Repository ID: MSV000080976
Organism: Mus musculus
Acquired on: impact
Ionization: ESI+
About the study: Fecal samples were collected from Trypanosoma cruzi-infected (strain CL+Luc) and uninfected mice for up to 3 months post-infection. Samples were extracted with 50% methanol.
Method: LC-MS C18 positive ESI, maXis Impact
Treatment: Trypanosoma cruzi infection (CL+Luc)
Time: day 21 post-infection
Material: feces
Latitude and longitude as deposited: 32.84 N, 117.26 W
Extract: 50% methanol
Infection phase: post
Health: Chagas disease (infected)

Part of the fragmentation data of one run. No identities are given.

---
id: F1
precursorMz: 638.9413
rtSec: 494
mz: [115.0806, 117.0601, 117.0968, 175.1389, 233.1801, 389.2177, 389.2563, 581.3816, 612.4106, 612.9232]
rel_int: [49, 57, 73, 100, 69, 45, 43, 66, 75, 48]

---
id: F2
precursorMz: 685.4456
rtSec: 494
mz: [103.0460, 117.0959, 131.0753, 175.1378, 419.2292, 535.3193, 593.3604, 625.4200, 651.3870, 685.4462]
rel_int: [3, 5, 5, 5, 3, 3, 3, 3, 3, 100]

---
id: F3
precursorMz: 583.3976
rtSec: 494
mz: [99.0866, 117.0956, 233.1805, 331.2162, 389.2522, 447.2976, 563.3748, 580.6813, 581.3571, 583.3959]
rel_int: [4, 8, 6, 5, 4, 8, 5, 5, 6, 100]

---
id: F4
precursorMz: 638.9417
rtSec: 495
mz: [117.0966, 175.1382, 331.1758, 389.2151, 447.2620, 505.3040, 612.4164, 612.9174, 635.4075, 635.7332]
rel_int: [80, 84, 38, 49, 44, 35, 100, 78, 51, 43]

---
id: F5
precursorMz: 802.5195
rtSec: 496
mz: [117.0959, 157.1099, 175.1372, 186.1278, 233.1792, 389.2526, 401.3434, 402.3454, 447.2961, 802.5185]
rel_int: [9, 3, 7, 3, 5, 3, 15, 4, 4, 100]

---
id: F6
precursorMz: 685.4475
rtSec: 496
mz: [103.0425, 117.0955, 131.0743, 175.1383, 233.1786, 313.2036, 389.2502, 651.3919, 656.4548, 685.4444]
rel_int: [3, 6, 5, 7, 4, 4, 5, 3, 6, 100]

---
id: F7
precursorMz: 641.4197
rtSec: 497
mz: [117.0598, 117.0957, 175.1378, 389.2569, 447.2621, 505.2998, 563.3419, 612.4138, 612.9154, 641.4199]
rel_int: [2, 3, 3, 2, 3, 2, 2, 4, 2, 100]

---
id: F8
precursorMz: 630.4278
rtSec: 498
mz: [117.0617, 117.0950, 175.1390, 389.2171, 447.2580, 505.3020, 506.3022, 563.3453, 621.3793, 628.3911]
rel_int: [73, 100, 71, 100, 81, 80, 59, 79, 94, 72]

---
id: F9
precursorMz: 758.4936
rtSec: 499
mz: [103.0444, 117.0962, 175.1380, 186.1300, 233.1793, 389.2522, 623.3618, 681.4064, 739.4431, 758.4922]
rel_int: [3, 8, 6, 3, 3, 3, 3, 3, 3, 100]

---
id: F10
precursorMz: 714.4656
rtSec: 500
mz: [117.0962, 157.1085, 175.1380, 233.1790, 389.2523, 419.2300, 477.2704, 593.3520, 651.3945, 714.4665]
rel_int: [4, 2, 5, 3, 3, 2, 2, 2, 2, 100]

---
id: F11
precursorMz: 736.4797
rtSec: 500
mz: [103.0443, 117.0966, 157.1267, 175.1382, 186.1284, 313.2043, 447.2945, 463.2542, 695.4288, 736.4798]
rel_int: [3, 7, 3, 7, 2, 2, 3, 2, 3, 100]

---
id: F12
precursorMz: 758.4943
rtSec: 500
mz: [117.0963, 157.1089, 175.1382, 186.1295, 233.1802, 389.2549, 447.2959, 623.3665, 739.4452, 758.4921]
rel_int: [6, 4, 10, 3, 4, 4, 3, 3, 5, 100]

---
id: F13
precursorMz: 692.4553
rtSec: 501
mz: [117.0968, 175.1384, 186.1296, 233.1806, 389.2545, 447.2914, 491.2843, 665.4117, 689.4454, 692.4534]
rel_int: [7, 5, 2, 2, 3, 2, 2, 3, 2, 100]

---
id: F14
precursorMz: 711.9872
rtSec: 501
mz: [117.0959, 175.1374, 186.1280, 233.1777, 313.2020, 477.2705, 535.3130, 651.3951, 708.4724, 709.4355]
rel_int: [100, 79, 61, 48, 42, 39, 39, 50, 45, 42]

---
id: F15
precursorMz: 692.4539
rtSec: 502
mz: [103.0440, 117.0966, 175.1376, 233.1798, 447.2885, 491.2852, 549.3352, 607.3685, 665.4156, 692.4534]
rel_int: [2, 5, 4, 2, 2, 2, 2, 2, 2, 100]

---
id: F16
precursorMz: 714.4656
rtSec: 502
mz: [103.0434, 117.0970, 157.1094, 175.1386, 186.1295, 233.1782, 419.2272, 651.4003, 709.4291, 714.4667]
rel_int: [3, 5, 4, 5, 2, 3, 2, 2, 3, 100]

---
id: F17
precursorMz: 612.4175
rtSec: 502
mz: [117.0968, 157.1104, 175.1382, 233.1823, 331.2121, 389.2530, 447.2932, 505.3372, 563.3788, 612.4160]
rel_int: [5, 2, 3, 3, 4, 6, 5, 2, 4, 100]

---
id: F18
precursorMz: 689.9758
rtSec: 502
mz: [99.0854, 117.0968, 157.1268, 175.1380, 233.1798, 375.2010, 389.2546, 433.2455, 491.2871, 607.3651]
rel_int: [26, 100, 31, 68, 42, 31, 41, 29, 36, 32]

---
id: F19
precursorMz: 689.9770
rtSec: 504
mz: [103.0447, 117.0960, 175.1373, 233.1783, 375.2027, 389.2537, 433.2443, 447.2958, 607.3675, 665.4128]
rel_int: [43, 100, 73, 37, 52, 33, 44, 42, 40, 30]

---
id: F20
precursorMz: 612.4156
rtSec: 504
mz: [117.0963, 175.1373, 233.1802, 313.1983, 331.2140, 370.3655, 389.2525, 447.2948, 505.3381, 612.4160]
rel_int: [7, 3, 3, 3, 3, 3, 6, 3, 6, 100]

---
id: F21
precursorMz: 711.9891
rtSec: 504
mz: [117.0961, 175.1376, 233.1794, 651.3950, 707.9847, 708.4803, 708.7900, 708.9769, 709.1308, 709.4649]
rel_int: [44, 40, 26, 32, 24, 100, 34, 51, 35, 47]

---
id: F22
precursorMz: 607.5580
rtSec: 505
mz: [117.0964, 149.1370, 189.1681, 203.1843, 205.1977, 217.1983, 257.2300, 369.3543, 370.3578, 606.0483]
rel_int: [11, 17, 16, 12, 12, 12, 14, 100, 28, 53]

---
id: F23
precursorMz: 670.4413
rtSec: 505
mz: [117.0970, 157.1272, 175.1377, 233.1800, 313.2019, 371.2456, 389.2245, 389.2503, 641.4310, 670.4395]
rel_int: [6, 3, 2, 3, 2, 2, 2, 3, 3, 100]

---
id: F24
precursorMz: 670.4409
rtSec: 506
mz: [117.0965, 175.1365, 186.1289, 389.2172, 389.2515, 505.3013, 621.3823, 641.4377, 641.9424, 670.4401]
rel_int: [5, 2, 2, 2, 3, 3, 2, 4, 3, 100]

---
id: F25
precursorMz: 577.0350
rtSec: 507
mz: [117.0951, 175.1369, 313.2031, 331.2105, 389.2550, 407.1911, 447.2904, 505.3095, 575.3950, 577.0347]
rel_int: [8, 11, 14, 8, 8, 8, 12, 8, 10, 100]

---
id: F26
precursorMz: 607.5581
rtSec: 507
mz: [117.0960, 189.1680, 203.1852, 285.2588, 369.3557, 370.3575, 447.2991, 505.3347, 605.3835, 606.0518]
rel_int: [22, 34, 20, 21, 100, 40, 24, 24, 19, 69]

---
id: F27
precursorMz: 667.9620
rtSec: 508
mz: [117.0962, 175.1372, 233.1789, 389.2183, 505.3024, 621.3839, 641.4416, 664.7634, 665.1011, 665.4293]
rel_int: [86, 81, 51, 38, 42, 37, 73, 51, 100, 55]

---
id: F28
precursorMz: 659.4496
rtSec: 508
mz: [117.0600, 117.0951, 157.1274, 175.1373, 389.2168, 447.2646, 505.3052, 563.3466, 621.3878, 656.4243]
rel_int: [100, 94, 65, 100, 76, 59, 87, 74, 87, 72]

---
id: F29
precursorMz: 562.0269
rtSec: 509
mz: [117.0960, 133.0911, 313.1996, 389.2531, 447.2918, 505.3425, 559.1324, 559.3848, 560.1341, 562.0257]
rel_int: [18, 11, 8, 17, 11, 8, 45, 26, 32, 100]

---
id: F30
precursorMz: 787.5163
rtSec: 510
mz: [99.0861, 117.0958, 157.1066, 157.1271, 175.1371, 233.1782, 447.2949, 681.4034, 739.4506, 787.5123]
rel_int: [3, 8, 3, 4, 8, 4, 4, 4, 4, 100]

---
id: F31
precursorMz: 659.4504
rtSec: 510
mz: [99.0862, 117.0598, 117.0961, 175.1390, 389.2517, 447.2596, 505.3076, 563.3433, 621.3819, 656.4182]
rel_int: [70, 87, 87, 100, 58, 97, 57, 100, 66, 77]

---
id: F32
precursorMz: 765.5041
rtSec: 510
mz: [99.0856, 103.0449, 117.0946, 157.1091, 175.1377, 233.1794, 389.2531, 579.3359, 695.4155, 765.5010]
rel_int: [3, 3, 6, 4, 6, 5, 5, 3, 3, 100]

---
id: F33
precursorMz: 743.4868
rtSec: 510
mz: [117.0967, 175.1384, 186.1282, 233.1792, 389.2545, 447.2974, 535.3141, 563.3740, 709.4350, 743.4880]
rel_int: [8, 6, 3, 4, 3, 3, 3, 3, 4, 100]

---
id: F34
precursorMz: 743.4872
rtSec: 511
mz: [117.0963, 175.1370, 186.1277, 233.1777, 389.2534, 447.2934, 535.3085, 651.3896, 709.4313, 743.4872]
rel_int: [8, 5, 3, 3, 4, 3, 3, 3, 2, 100]

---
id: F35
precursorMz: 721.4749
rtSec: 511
mz: [103.0445, 117.0954, 175.1381, 233.1776, 389.2517, 433.2407, 491.2825, 718.4583, 718.7864, 721.4734]
rel_int: [3, 6, 6, 3, 3, 2, 3, 4, 3, 100]

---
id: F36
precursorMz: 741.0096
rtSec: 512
mz: [117.0956, 157.1074, 157.1264, 175.1371, 186.1285, 233.1787, 389.2545, 447.2932, 709.4313, 737.4937]
rel_int: [67, 46, 36, 100, 39, 46, 34, 36, 30, 37]

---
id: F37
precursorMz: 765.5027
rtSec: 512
mz: [117.0965, 157.1273, 175.1378, 186.1291, 233.1785, 447.2945, 637.3820, 695.4232, 753.4634, 765.5007]
rel_int: [9, 3, 8, 3, 5, 4, 4, 3, 4, 100]

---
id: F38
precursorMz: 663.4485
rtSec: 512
mz: [115.0823, 117.0966, 175.1369, 389.2530, 447.2910, 505.3371, 605.4012, 605.7357, 661.4595, 663.4507]
rel_int: [7, 16, 10, 8, 9, 9, 7, 12, 8, 100]

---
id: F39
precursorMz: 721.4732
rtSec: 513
mz: [117.0963, 175.1372, 186.1301, 233.1799, 389.2542, 433.2395, 447.2951, 491.2799, 718.4550, 721.4737]
rel_int: [6, 5, 3, 3, 3, 3, 3, 3, 3, 100]

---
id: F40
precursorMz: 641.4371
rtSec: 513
mz: [117.0958, 157.1263, 175.1378, 331.2100, 389.2528, 447.2966, 505.3375, 563.3770, 621.4178, 641.4371]
rel_int: [7, 3, 4, 3, 4, 6, 5, 6, 3, 100]

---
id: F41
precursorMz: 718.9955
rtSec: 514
mz: [103.0447, 117.0958, 157.1090, 175.1370, 186.1277, 389.2545, 433.2396, 447.2988, 549.3236, 607.3673]
rel_int: [49, 89, 47, 100, 56, 52, 43, 42, 45, 51]

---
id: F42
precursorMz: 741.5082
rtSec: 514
mz: [117.0966, 157.1247, 175.1375, 186.1284, 233.1784, 389.2559, 447.2945, 505.3357, 709.4309, 738.0012]
rel_int: [100, 39, 61, 25, 28, 34, 37, 24, 32, 23]

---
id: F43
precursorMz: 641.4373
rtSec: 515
mz: [99.0872, 117.0955, 175.1379, 313.2015, 389.2536, 447.2931, 505.3349, 563.3815, 621.4183, 641.4365]
rel_int: [3, 5, 5, 3, 7, 8, 6, 4, 4, 100]

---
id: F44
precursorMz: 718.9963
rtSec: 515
mz: [103.0439, 117.0960, 157.1080, 175.1375, 233.1797, 389.2529, 505.3374, 549.3250, 607.3674, 665.4126]
rel_int: [54, 100, 42, 87, 45, 40, 45, 42, 45, 55]

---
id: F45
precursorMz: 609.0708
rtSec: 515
mz: [103.0449, 117.0958, 175.1372, 389.2532, 447.2958, 505.3346, 563.3734, 606.0615, 606.3944, 606.7287]
rel_int: [22, 29, 30, 24, 38, 21, 20, 88, 100, 44]

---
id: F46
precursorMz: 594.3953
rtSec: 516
mz: [117.0962, 175.1371, 331.2123, 389.2527, 447.2897, 505.3369, 563.3729, 591.3823, 591.7185, 592.0526]
rel_int: [51, 39, 33, 47, 47, 34, 25, 100, 75, 41]

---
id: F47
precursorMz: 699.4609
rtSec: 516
mz: [117.0960, 175.1370, 233.1775, 389.2525, 447.2570, 447.2879, 679.4326, 697.0837, 697.4211, 699.4584]
rel_int: [5, 4, 3, 3, 3, 3, 3, 4, 4, 100]

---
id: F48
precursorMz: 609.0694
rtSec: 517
mz: [117.0975, 175.1374, 331.2108, 389.2540, 447.2947, 605.7110, 606.0615, 606.3977, 606.7296, 607.0627]
rel_int: [21, 12, 12, 17, 12, 13, 85, 100, 45, 24]

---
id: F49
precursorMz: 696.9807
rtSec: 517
mz: [99.0850, 115.0794, 117.0965, 175.1377, 389.2534, 447.2578, 447.2921, 505.2978, 670.4597, 670.9570]
rel_int: [33, 33, 100, 63, 32, 37, 33, 34, 38, 35]

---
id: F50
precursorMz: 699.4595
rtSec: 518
mz: [117.0589, 117.0959, 175.1380, 389.2165, 447.2903, 563.3414, 670.4575, 679.4189, 697.4231, 699.4600]
rel_int: [3, 7, 5, 3, 3, 3, 3, 3, 3, 100]

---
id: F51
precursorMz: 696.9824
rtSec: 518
mz: [99.0855, 117.0956, 157.1267, 175.1374, 389.2547, 447.2585, 447.2900, 505.3021, 621.3863, 670.4611]
rel_int: [44, 100, 42, 92, 66, 62, 50, 55, 47, 67]

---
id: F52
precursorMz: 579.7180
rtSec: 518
mz: [117.0969, 175.1364, 313.2066, 389.2545, 447.2964, 448.2949, 576.3606, 576.7082, 577.0454, 577.3788]
rel_int: [58, 48, 27, 54, 41, 29, 38, 100, 93, 68]

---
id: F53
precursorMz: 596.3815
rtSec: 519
mz: [115.0803, 117.0954, 175.1377, 331.2106, 389.2545, 407.1919, 447.2915, 505.3389, 581.3148, 596.3822]
rel_int: [8, 12, 16, 11, 16, 8, 11, 9, 9, 100]

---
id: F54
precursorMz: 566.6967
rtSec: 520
mz: [117.0963, 313.2004, 319.1400, 331.2125, 377.1800, 389.2560, 403.2361, 447.2926, 505.3305, 566.6956]
rel_int: [8, 7, 9, 7, 9, 12, 6, 18, 9, 100]

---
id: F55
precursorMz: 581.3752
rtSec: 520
mz: [117.0954, 175.1364, 313.2001, 363.1695, 371.2525, 389.2499, 390.2544, 447.3064, 505.3396, 581.3730]
rel_int: [13, 8, 9, 7, 8, 15, 8, 11, 10, 100]

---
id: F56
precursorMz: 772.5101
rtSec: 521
mz: [117.0964, 157.1084, 157.1271, 175.1390, 389.2538, 447.2926, 505.3337, 651.3937, 709.4294, 772.5072]
rel_int: [6, 3, 3, 4, 3, 3, 4, 3, 3, 100]

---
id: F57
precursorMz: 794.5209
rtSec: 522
mz: [117.0958, 157.1085, 175.1385, 186.1295, 233.1799, 389.2525, 447.2931, 695.4217, 753.4611, 794.5212]
rel_int: [7, 3, 6, 4, 4, 4, 4, 4, 3, 100]

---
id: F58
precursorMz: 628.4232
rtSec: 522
mz: [117.0975, 133.0904, 175.1383, 389.2538, 447.3005, 625.4030, 625.7354, 626.0684, 626.3987, 626.7234]
rel_int: [60, 33, 55, 33, 44, 100, 75, 66, 49, 33]

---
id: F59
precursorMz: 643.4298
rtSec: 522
mz: [117.0960, 175.1368, 389.2555, 447.2950, 640.0839, 640.4241, 640.7531, 640.9359, 641.0910, 641.4359]
rel_int: [15, 7, 6, 10, 24, 69, 26, 14, 9, 100]

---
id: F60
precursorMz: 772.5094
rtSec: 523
mz: [117.0964, 175.1373, 186.1293, 233.1805, 389.2530, 447.2934, 535.3125, 651.3929, 709.4411, 772.5092]
rel_int: [6, 5, 4, 4, 4, 4, 3, 4, 4, 100]

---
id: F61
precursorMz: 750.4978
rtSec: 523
mz: [117.0957, 175.1374, 389.2568, 433.2431, 447.2949, 491.2853, 747.4846, 747.8220, 748.1492, 750.4959]
rel_int: [6, 4, 4, 3, 4, 3, 7, 7, 3, 100]

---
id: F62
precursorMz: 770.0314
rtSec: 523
mz: [103.0442, 117.0963, 157.1103, 175.1377, 186.1297, 233.1796, 389.2520, 709.4309, 766.5112, 767.4853]
rel_int: [35, 100, 48, 91, 49, 51, 36, 39, 39, 51]

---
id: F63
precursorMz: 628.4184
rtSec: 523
mz: [117.0963, 157.1270, 175.1375, 389.2549, 447.2936, 505.3370, 625.4069, 625.7448, 626.0743, 626.4075]
rel_int: [33, 30, 38, 44, 32, 45, 100, 98, 64, 41]

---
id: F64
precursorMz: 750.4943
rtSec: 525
mz: [117.0964, 175.1374, 186.1302, 433.2418, 447.2961, 549.3276, 747.4871, 747.8179, 748.1566, 750.4949]
rel_int: [6, 5, 4, 4, 4, 4, 7, 6, 5, 100]

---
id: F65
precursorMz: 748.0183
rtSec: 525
mz: [103.0440, 117.0958, 157.1272, 175.1380, 233.1785, 549.3257, 665.4106, 744.8430, 745.1824, 745.5130]
rel_int: [36, 100, 36, 83, 51, 46, 45, 58, 57, 62]

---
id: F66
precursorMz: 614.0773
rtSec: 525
mz: [117.0974, 175.1373, 389.2537, 407.1924, 447.2960, 505.3305, 610.7344, 611.0642, 611.3975, 611.7442]
rel_int: [46, 38, 35, 26, 39, 34, 54, 100, 50, 30]

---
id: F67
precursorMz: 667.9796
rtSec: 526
mz: [117.0963, 175.1374, 233.1789, 313.2010, 389.2521, 447.2951, 505.3388, 563.3762, 664.4335, 664.7546]
rel_int: [100, 53, 59, 39, 72, 73, 68, 62, 48, 52]

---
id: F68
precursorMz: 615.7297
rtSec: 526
mz: [103.0445, 117.0961, 175.1362, 389.2520, 407.1903, 447.2570, 447.2938, 505.3319, 563.3683, 615.7280]
rel_int: [8, 8, 8, 11, 10, 9, 12, 9, 7, 100]

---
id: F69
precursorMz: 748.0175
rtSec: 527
mz: [117.0963, 157.1092, 157.1278, 175.1367, 389.2519, 744.5032, 744.8467, 745.1802, 745.5107, 745.8525]
rel_int: [74, 35, 34, 79, 36, 44, 76, 100, 84, 47]

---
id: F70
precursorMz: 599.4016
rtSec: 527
mz: [117.0964, 175.1376, 331.2124, 363.1652, 389.2532, 447.2949, 505.3329, 596.0564, 596.3911, 596.7250]
rel_int: [62, 55, 36, 45, 62, 59, 62, 52, 100, 58]

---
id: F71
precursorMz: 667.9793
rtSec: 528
mz: [117.0968, 175.1378, 331.2121, 389.2543, 447.2941, 505.3351, 563.3727, 664.4280, 664.7656, 665.0965]
rel_int: [73, 49, 32, 44, 55, 42, 33, 100, 80, 67]

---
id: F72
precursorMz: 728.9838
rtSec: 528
mz: [117.0588, 117.0964, 157.1071, 175.1373, 186.1283, 233.1801, 306.2821, 505.3056, 621.3861, 728.9827]
rel_int: [4, 6, 4, 6, 4, 4, 4, 4, 5, 100]

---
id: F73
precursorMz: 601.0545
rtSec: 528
mz: [117.0949, 313.2005, 363.1639, 371.2429, 389.2542, 396.2217, 447.2959, 505.3318, 563.3749, 601.0540]
rel_int: [12, 7, 7, 9, 15, 7, 15, 9, 8, 100]

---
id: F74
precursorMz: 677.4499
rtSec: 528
mz: [99.0861, 117.0962, 157.1286, 175.1391, 641.4408, 641.9417, 674.1021, 674.4349, 674.7722, 677.4462]
rel_int: [15, 23, 13, 22, 27, 20, 20, 22, 22, 100]

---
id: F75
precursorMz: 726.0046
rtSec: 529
mz: [117.0965, 175.1019, 175.1375, 233.1785, 389.2194, 447.2940, 621.3850, 722.7952, 723.1287, 723.4613]
rel_int: [100, 38, 81, 43, 37, 39, 36, 42, 47, 47]

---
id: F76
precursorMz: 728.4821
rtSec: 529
mz: [117.0972, 175.1377, 233.1794, 389.2540, 447.2607, 447.2926, 505.3030, 505.3344, 621.3806, 728.4833]
rel_int: [6, 4, 3, 4, 4, 4, 3, 3, 3, 100]

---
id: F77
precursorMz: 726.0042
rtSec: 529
mz: [117.0959, 175.1375, 233.1807, 389.2518, 447.2617, 447.2892, 679.4274, 699.4831, 722.7971, 723.1249]
rel_int: [87, 100, 47, 54, 47, 41, 52, 47, 43, 47]

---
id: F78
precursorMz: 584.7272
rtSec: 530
mz: [117.0959, 299.1419, 300.1451, 389.2512, 447.2920, 581.3855, 581.7148, 582.0495, 582.3716, 582.8685]
rel_int: [14, 100, 17, 14, 14, 53, 42, 26, 65, 31]

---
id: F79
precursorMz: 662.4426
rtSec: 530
mz: [87.0500, 115.0802, 117.0969, 175.1382, 389.2521, 447.2956, 505.3360, 659.4310, 659.7770, 660.0932]
rel_int: [52, 58, 100, 92, 69, 90, 79, 79, 55, 58]

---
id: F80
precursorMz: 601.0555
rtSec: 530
mz: [117.0958, 233.1790, 313.2047, 331.2150, 371.2447, 389.2509, 447.2924, 505.3349, 563.3802, 601.0553]
rel_int: [17, 10, 11, 10, 10, 19, 16, 17, 13, 100]

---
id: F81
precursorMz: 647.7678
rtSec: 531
mz: [103.0449, 117.0956, 133.0912, 157.1286, 175.1362, 625.4143, 625.7453, 644.7445, 645.0812, 645.4173]
rel_int: [48, 91, 78, 49, 58, 47, 53, 92, 68, 100]

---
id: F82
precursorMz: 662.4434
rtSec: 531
mz: [103.0446, 117.0956, 175.1365, 389.2504, 447.2971, 600.4072, 659.4313, 659.7683, 660.0995, 660.4384]
rel_int: [34, 100, 43, 33, 34, 26, 74, 84, 54, 34]

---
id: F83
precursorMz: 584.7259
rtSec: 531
mz: [117.0959, 175.1381, 299.1421, 300.1449, 447.2948, 581.3810, 581.7194, 582.0493, 582.3762, 582.8737]
rel_int: [19, 11, 100, 20, 13, 53, 65, 41, 44, 24]

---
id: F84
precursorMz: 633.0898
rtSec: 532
mz: [103.0443, 115.0813, 117.0954, 175.1378, 389.2542, 447.2883, 630.0726, 630.4030, 630.7392, 631.0613]
rel_int: [42, 37, 52, 41, 35, 36, 100, 96, 60, 62]

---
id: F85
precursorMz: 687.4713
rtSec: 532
mz: [115.0813, 117.0964, 133.0905, 157.1271, 175.1378, 505.3350, 629.4166, 629.7578, 630.0883, 685.4547]
rel_int: [48, 100, 55, 49, 50, 45, 50, 38, 45, 39]

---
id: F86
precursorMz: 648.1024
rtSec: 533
mz: [103.0448, 117.0962, 175.1373, 389.2518, 447.2935, 505.3384, 644.7556, 645.0917, 645.4235, 645.7509]
rel_int: [37, 48, 33, 26, 26, 27, 92, 100, 38, 31]

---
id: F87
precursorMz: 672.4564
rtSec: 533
mz: [117.0959, 133.0901, 175.1375, 447.2921, 505.3368, 615.0831, 665.4098, 669.4480, 669.9505, 670.4561]
rel_int: [9, 9, 6, 7, 6, 6, 7, 26, 18, 100]

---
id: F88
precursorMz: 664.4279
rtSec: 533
mz: [99.0868, 117.0952, 175.1385, 210.0468, 233.1792, 389.2498, 447.2948, 505.3326, 621.4228, 664.4274]
rel_int: [8, 15, 12, 8, 13, 16, 18, 14, 10, 100]

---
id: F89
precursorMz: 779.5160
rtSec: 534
mz: [117.0957, 175.1377, 186.1288, 233.1779, 389.2561, 447.2954, 491.2852, 549.3284, 723.4519, 779.5160]
rel_int: [7, 6, 4, 4, 3, 4, 3, 3, 3, 100]

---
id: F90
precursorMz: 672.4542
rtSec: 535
mz: [117.0946, 133.0903, 175.1372, 177.1160, 389.2513, 447.2982, 669.0945, 669.4454, 669.9520, 670.4562]
rel_int: [14, 8, 12, 9, 7, 9, 7, 23, 11, 100]

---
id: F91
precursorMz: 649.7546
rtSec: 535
mz: [117.0963, 133.0898, 175.1376, 177.1149, 389.2547, 447.2952, 498.2888, 505.3349, 563.3735, 649.7496]
rel_int: [14, 8, 14, 7, 9, 16, 8, 9, 8, 100]

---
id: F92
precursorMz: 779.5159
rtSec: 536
mz: [117.0963, 175.1373, 186.1291, 389.2563, 433.2456, 447.2929, 491.2860, 505.3392, 723.4523, 779.5155]
rel_int: [9, 7, 4, 4, 4, 6, 3, 4, 4, 100]

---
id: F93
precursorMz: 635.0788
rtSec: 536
mz: [117.0954, 175.1373, 313.2012, 331.2121, 389.2510, 407.1922, 447.2959, 505.3348, 563.3770, 635.0768]
rel_int: [14, 14, 7, 8, 15, 7, 19, 12, 11, 100]

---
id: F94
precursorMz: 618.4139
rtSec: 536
mz: [103.0455, 117.0971, 175.1371, 389.2553, 447.2949, 505.3381, 615.0590, 615.3995, 615.7363, 616.0726]
rel_int: [41, 68, 46, 67, 78, 61, 45, 100, 92, 62]

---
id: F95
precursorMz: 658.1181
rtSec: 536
mz: [117.0962, 133.0921, 157.1267, 175.1381, 331.2113, 389.2563, 447.2943, 505.3374, 563.3759, 655.3855]
rel_int: [100, 41, 46, 82, 43, 66, 88, 78, 42, 45]

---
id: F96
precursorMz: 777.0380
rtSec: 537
mz: [103.0441, 117.0967, 157.1281, 175.1372, 186.1289, 233.1799, 389.2534, 433.2423, 447.2948, 505.3356]
rel_int: [35, 100, 37, 79, 51, 46, 35, 39, 43, 42]

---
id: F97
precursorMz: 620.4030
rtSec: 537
mz: [117.0949, 133.0906, 175.1380, 313.2014, 363.1663, 389.2555, 447.2916, 505.3359, 512.3107, 620.4008]
rel_int: [16, 8, 11, 8, 12, 11, 12, 12, 10, 100]

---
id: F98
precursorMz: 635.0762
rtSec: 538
mz: [117.0958, 175.1376, 313.2049, 389.2547, 447.2939, 465.2320, 505.3304, 563.3671, 621.4176, 635.0770]
rel_int: [12, 13, 8, 12, 16, 8, 16, 11, 10, 100]

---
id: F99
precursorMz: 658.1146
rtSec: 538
mz: [117.0961, 175.1379, 447.2953, 505.3380, 563.3795, 654.4174, 654.7534, 655.3958, 655.4374, 656.4150]
rel_int: [100, 53, 53, 44, 45, 43, 45, 47, 55, 38]

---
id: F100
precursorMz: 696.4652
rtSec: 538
mz: [117.0965, 157.1096, 175.1376, 233.1784, 389.2533, 447.2958, 505.3367, 563.3790, 621.4167, 679.4598]
rel_int: [100, 31, 76, 43, 62, 61, 46, 42, 34, 37]
